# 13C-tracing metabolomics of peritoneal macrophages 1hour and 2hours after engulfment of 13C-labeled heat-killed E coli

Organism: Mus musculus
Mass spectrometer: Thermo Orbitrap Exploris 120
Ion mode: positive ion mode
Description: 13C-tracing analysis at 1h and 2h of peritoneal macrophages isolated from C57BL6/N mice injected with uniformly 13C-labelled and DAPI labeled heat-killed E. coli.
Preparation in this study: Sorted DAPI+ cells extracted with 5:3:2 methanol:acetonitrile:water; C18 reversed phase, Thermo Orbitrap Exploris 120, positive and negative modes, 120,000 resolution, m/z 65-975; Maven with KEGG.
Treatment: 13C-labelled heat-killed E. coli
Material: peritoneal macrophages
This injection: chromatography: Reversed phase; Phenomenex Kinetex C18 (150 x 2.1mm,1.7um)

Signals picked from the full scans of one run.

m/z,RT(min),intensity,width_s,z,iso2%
70.013,3.77,4.8e5,1,-,-
131.022,3.77,4.7e5,2,-,-
123.049,3.77,4.7e5,3,-,-
197.037,3.77,2.9e5,8,-,-
249.957,3.77,2.6e5,5,-,-
289.157,3.77,2.6e5,3,-,-
789.548,3.77,2.2e5,5,-,-
463.259,3.77,2.2e5,2,-,-
331.676,3.77,2.1e5,2,-,-
470.238,3.77,1.6e5,3,-,-
252.460,3.77,1.5e5,3,-,-
627.535,3.77,1.5e5,3,-,-
160.973,3.77,1.4e5,2,-,-
411.740,3.77,1.3e5,2,-,-
137.964,3.77,1.2e5,5,-,-
310.162,3.77,8.5e5,4,2,-
407.756,3.77,8.4e5,4,2,-
183.986,3.77,6.9e5,10,-,-
399.764,3.77,6.8e5,3,2,-
96.515,3.77,6.2e5,2,-,-
415.261,3.77,5.9e5,3,2,-
125.964,3.77,5.8e5,3,-,-
434.305,3.77,5.5e5,2,-,-
137.038,3.77,4.5e5,5,-,-
154.475,3.77,4.2e5,3,-,-
432.764,3.77,3.7e5,4,2,-
155.975,3.77,3.7e5,2,-,-
172.006,3.77,3.6e5,25,-,-
812.544,3.77,3.4e5,7,-,-
200.000,3.77,3.4e5,8,-,-
129.536,3.77,3.3e5,6,-,-
191.001,3.77,3.2e5,4,-,-
196.994,3.77,3.1e5,5,-,-
117.024,3.77,3.1e5,3,-,-
183.982,3.77,2.8e5,2,-,-
203.022,3.77,2.8e5,6,-,-
403.743,3.77,2.6e5,3,-,-
130.035,3.77,2.1e5,3,-,-
306.892,3.77,2.1e5,8,-,-
179.985,3.77,2.0e5,5,-,-
237.020,3.77,1.9e5,3,-,-
443.249,3.77,1.8e5,3,-,-
214.004,3.77,1.5e5,3,-,-
762.528,3.77,1.3e5,2,-,-
471.246,3.78,7.3e5,3,2,-
90.005,3.78,5.9e5,9,-,-
105.016,3.78,5.7e5,3,-,-
91.028,3.78,4.4e5,4,-,-
131.023,3.78,4.2e5,2,-,-
175.492,3.78,3.8e5,3,-,-
142.967,3.78,3.6e5,4,-,-
150.996,3.78,3.6e5,5,-,-
330.675,3.78,3.3e5,3,-,-
139.041,3.78,3.0e5,5,-,-
447.751,3.78,2.7e5,1,-,-
129.524,3.78,2.7e5,3,-,-
89.011,3.78,2.5e5,4,-,-
155.987,3.78,2.3e5,8,-,-
174.988,3.78,2.2e5,2,-,-
454.248,3.78,2.1e5,2,-,-
271.894,3.78,1.8e5,3,-,-
124.956,3.78,1.4e5,3,-,-
433.735,3.78,7.4e5,3,2,-
125.530,3.78,7.3e5,3,-,-
168.999,3.78,3.2e5,3,-,-
166.954,3.78,2.8e5,3,-,-
97.969,3.78,2.7e5,7,-,-
445.735,3.78,2.3e5,3,-,-
326.920,3.78,2.3e5,4,-,-
166.983,3.78,2.1e5,2,-,-
87.510,3.78,2.0e5,2,-,-
153.959,3.78,1.9e5,4,-,-
446.743,3.78,1.5e5,2,-,-
193.999,3.78,1.5e5,2,-,-
202.016,3.78,1.1e5,2,-,-
149.988,3.79,6.9e5,4,-,-
155.991,3.79,6.5e5,12,-,-
788.544,3.79,4.7e5,6,-,-
119.515,3.79,2.6e5,3,-,-
161.494,3.79,2.3e5,4,-,-
118.017,3.79,2.2e5,5,-,-
498.205,3.79,2.2e5,2,-,-
169.990,3.79,1.9e5,1,-,-
181.978,3.79,1.5e5,2,-,-
84.081,3.79,8.6e5,11,-,-
139.963,3.79,7.8e5,11,-,-
109.524,3.79,6.7e5,9,-,-
196.017,3.79,5.7e5,10,-,-
318.887,3.79,5.4e5,9,-,-
142.959,3.79,3.8e5,4,-,-
213.946,3.79,2.3e5,4,-,-
120.013,3.79,2.0e5,2,-,-
415.238,3.79,1.5e5,1,-,-
322.883,3.79,1.4e5,3,-,-
213.983,3.79,4.1e5,7,-,-
137.987,3.79,2.4e5,10,-,-
127.972,3.79,2.1e5,4,-,-
157.974,3.79,1.8e5,9,-,-
117.026,3.79,1.7e5,3,-,-
318.908,3.79,1.5e5,2,-,-
193.504,3.80,2.4e5,4,-,-
94.547,3.80,2.0e5,7,-,-
96.011,3.80,1.8e5,3,-,-
138.480,3.80,1.7e5,2,-,-
119.536,3.80,6.6e5,26,-,-
481.982,3.80,3.2e5,4,-,-
164.994,3.80,1.5e5,2,-,-
369.352,3.80,1.2e5,2,-,-
168.484,3.81,3.2e5,4,-,-
154.994,3.81,2.5e5,7,-,-
99.514,3.81,2.1e5,2,-,-
170.961,3.81,2.0e5,9,-,-
149.940,3.81,1.4e5,4,-,-
286.906,3.81,1.3e5,2,-,-
131.930,3.81,4.7e5,5,-,-
119.029,3.81,3.3e5,4,-,-
107.518,3.81,2.3e5,4,-,-
486.961,3.81,2.2e5,4,-,-
215.980,3.81,1.5e5,3,-,-
277.860,3.81,1.5e5,10,-,-
98.015,3.81,1.4e5,4,-,-
114.964,3.82,5.4e5,23,-,-
96.961,3.82,1.7e5,7,-,-
115.527,3.82,1.6e5,4,-,-
166.004,3.82,1.1e5,2,-,-
280.915,3.82,3.0e5,5,-,-
283.910,3.82,3.0e5,5,-,-
199.029,3.82,2.3e5,11,-,-
242.884,3.82,1.3e5,2,-,-
201.976,3.83,4.6e5,2,-,-
199.975,3.83,3.1e5,2,-,-
181.996,3.83,2.5e5,2,-,-
203.971,3.83,1.8e5,2,-,-
241.884,3.83,7.1e5,5,-,-
131.035,3.83,4.6e5,2,-,-
259.894,3.83,3.7e5,4,-,-
105.520,3.83,1.9e5,5,-,-
247.943,3.83,1.7e5,19,-,-
173.960,3.83,1.2e5,1,-,-
252.973,3.83,2.3e5,3,-,-
119.025,3.83,1.6e5,4,-,-
294.000,3.83,1.3e5,2,-,-
107.020,3.84,3.0e5,15,-,-
98.016,3.84,2.2e5,5,-,-
133.927,3.84,1.4e5,8,-,-
131.035,3.84,4.0e5,1,-,-
96.011,3.84,1.2e5,3,-,-
200.991,3.84,1.1e5,2,-,-
396.903,3.85,2.9e5,5,-,-
133.033,3.85,1.8e5,1,-,-
149.956,3.85,1.7e5,4,-,-
83.038,3.85,1.3e5,7,-,-
313.929,3.85,1.1e5,2,-,-
215.980,3.85,1.0e5,9,-,-
153.993,3.85,1.0e5,6,-,-
193.504,3.85,9.3e4,5,-,-
404.816,3.86,1.1e5,2,-,-
119.029,3.86,3.0e5,2,-,-
182.979,3.86,1.6e5,4,-,-
221.994,3.86,1.1e5,5,-,-
158.003,3.87,8.6e5,28,-,-
154.986,3.87,1.7e5,4,-,-
67.996,3.87,1.7e5,2,-,-
172.991,3.87,1.3e5,6,-,-
247.468,3.87,1.1e5,5,-,-
150.014,3.87,1.1e5,4,-,-
160.970,3.87,9.9e4,3,-,-
102.533,3.87,8.1e4,6,-,-
295.871,3.87,1.6e5,5,-,-
89.003,3.87,1.4e5,2,-,-
359.819,3.87,1.3e5,4,-,-
125.536,3.87,1.0e5,2,-,-
167.982,3.87,6.9e4,2,-,-
129.979,3.88,2.5e5,8,-,-
173.030,3.88,1.8e5,6,-,-
184.989,3.88,1.0e5,6,-,-
155.003,3.88,1.0e5,3,-,-
187.984,3.88,1.3e5,3,-,-
132.004,3.88,1.0e5,5,-,-
69.495,3.88,1.0e5,2,-,-
211.011,3.88,9.3e4,2,-,-
140.991,3.88,8.9e4,2,-,-
193.999,3.88,7.3e4,4,-,-
143.959,3.88,2.6e5,5,-,-
69.994,3.88,1.5e5,3,-,-
173.959,3.88,8.9e4,2,-,-
225.987,3.88,6.7e4,7,-,-
133.975,3.89,1.4e5,12,-,-
848.011,3.89,1.3e5,2,-,-
119.025,3.89,1.0e5,8,-,-
154.994,3.89,1.7e5,9,-,-
72.937,3.89,1.5e5,2,-,-
182.990,3.89,1.5e5,4,-,-
135.970,3.89,1.1e5,4,-,-
200.991,3.89,9.5e4,2,-,-
119.957,3.89,9.1e4,6,-,-
181.996,3.90,2.0e5,6,-,-
120.526,3.90,9.4e4,14,-,-
92.006,3.90,8.7e4,3,-,-
133.033,3.90,8.0e4,2,-,-
